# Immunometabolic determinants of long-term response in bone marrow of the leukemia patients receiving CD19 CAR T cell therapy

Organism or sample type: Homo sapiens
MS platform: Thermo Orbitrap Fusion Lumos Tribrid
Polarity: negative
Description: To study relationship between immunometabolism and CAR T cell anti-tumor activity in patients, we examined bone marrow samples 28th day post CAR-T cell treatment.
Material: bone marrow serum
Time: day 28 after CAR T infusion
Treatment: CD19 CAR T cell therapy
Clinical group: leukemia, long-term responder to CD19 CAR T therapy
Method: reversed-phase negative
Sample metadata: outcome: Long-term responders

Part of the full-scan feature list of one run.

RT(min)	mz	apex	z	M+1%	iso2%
1.56	196.9569	1.1e6	-	-	-
1.56	307.0587	1.0e6	1	9	-
1.56	359.9700	9.7e5	1	13	-
1.56	253.0035	7.4e5	-	-	-
1.56	111.0088	7.2e5	-	-	-
1.56	337.9881	7.0e5	-	-	-
1.56	441.0073	5.7e5	1	26	-
1.56	274.9854	5.4e5	-	-	-
1.56	319.9099	5.3e5	-	-	-
1.56	112.0150	4.0e5	-	-	-
1.56	329.0406	3.6e5	-	-	-
1.56	800.1788	3.3e5	1	33	73
1.56	327.9976	2.9e5	-	-	-
1.56	798.1759	2.9e5	-	-	-
1.56	326.9980	2.7e5	-	-	-
1.56	799.1779	2.6e5	-	-	-
1.56	471.9367	1.8e5	-	-	-
1.56	168.9622	1.7e5	-	-	-
1.56	276.9824	1.6e5	-	-	-
1.57	316.9522	3.8e5	-	-	-
1.57	188.0025	3.2e5	-	-	-
1.57	255.0006	2.5e5	-	-	-
1.57	244.9583	1.9e5	-	-	-
1.57	239.9433	1.7e5	-	-	-
1.58	435.0612	9.9e5	1	15	6
1.58	456.9960	8.5e5	1	21	-
1.58	324.9683	6.5e5	1	13	8
1.58	349.9886	5.3e5	-	-	-
1.58	195.0365	5.0e5	-	-	-
1.58	414.0827	4.9e5	1	34	-
1.58	270.9581	3.8e5	-	-	-
1.58	457.0432	3.3e5	-	-	-
1.58	294.9699	3.3e5	-	-	-
1.58	321.9069	3.3e5	-	-	-
1.58	487.9725	3.2e5	1	23	-
1.58	436.0163	2.8e5	-	-	-
1.58	303.0336	2.3e5	-	-	-
1.58	396.9808	2.2e5	-	-	-
1.58	195.0311	2.0e5	-	-	-
1.58	345.9635	1.7e5	-	-	-
